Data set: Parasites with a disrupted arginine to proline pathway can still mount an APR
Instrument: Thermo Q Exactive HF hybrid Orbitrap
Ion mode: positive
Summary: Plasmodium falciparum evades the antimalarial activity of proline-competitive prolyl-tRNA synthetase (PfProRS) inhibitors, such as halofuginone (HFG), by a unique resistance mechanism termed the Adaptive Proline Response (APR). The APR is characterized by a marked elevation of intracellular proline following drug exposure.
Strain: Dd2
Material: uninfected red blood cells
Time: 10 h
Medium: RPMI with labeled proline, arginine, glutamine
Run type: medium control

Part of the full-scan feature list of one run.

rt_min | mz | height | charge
5.10 | 74.096 | 8.5e5 | -
5.10 | 169.049 | 7.3e5 | -
5.10 | 145.049 | 5.7e5 | -
5.11 | 603.534 | 1.8e6 | 1
5.11 | 616.175 | 1.8e6 | 1
5.11 | 102.128 | 1.0e6 | -
5.11 | 669.179 | 9.5e5 | 1
5.11 | 85.028 | 6.5e5 | -
5.11 | 186.222 | 3.8e6 | -
5.11 | 198.185 | 3.4e6 | -
5.11 | 168.065 | 2.0e6 | -
5.11 | 269.088 | 1.3e6 | -
5.11 | 165.113 | 8.1e5 | -
5.11 | 130.159 | 6.0e5 | -
5.12 | 100.076 | 2.7e6 | -
5.13 | 198.097 | 2.9e6 | 1
5.13 | 180.087 | 1.3e6 | 1
5.13 | 216.085 | 1.0e6 | -
5.13 | 150.055 | 9.9e5 | -
5.13 | 158.027 | 2.0e6 | -
5.14 | 258.118 | 2.0e6 | -
5.14 | 187.060 | 1.5e6 | -
5.14 | 240.108 | 9.2e5 | -
5.14 | 138.043 | 4.7e5 | -
5.15 | 138.049 | 1.8e6 | -
5.15 | 263.073 | 1.8e6 | -
5.15 | 168.065 | 1.7e6 | -
5.15 | 466.175 | 1.6e6 | 1
5.15 | 494.206 | 4.5e5 | 1
5.15 | 198.185 | 3.8e6 | -
5.15 | 100.076 | 3.0e6 | -
5.15 | 449.148 | 1.2e6 | 1
5.15 | 205.071 | 8.4e5 | -
5.15 | 203.053 | 4.9e5 | -
5.16 | 158.027 | 2.0e6 | -
5.16 | 141.000 | 7.2e5 | -
5.17 | 150.055 | 7.8e5 | -
5.18 | 102.128 | 1.1e6 | -
5.19 | 250.987 | 1.8e6 | -
5.19 | 205.071 | 1.4e6 | -
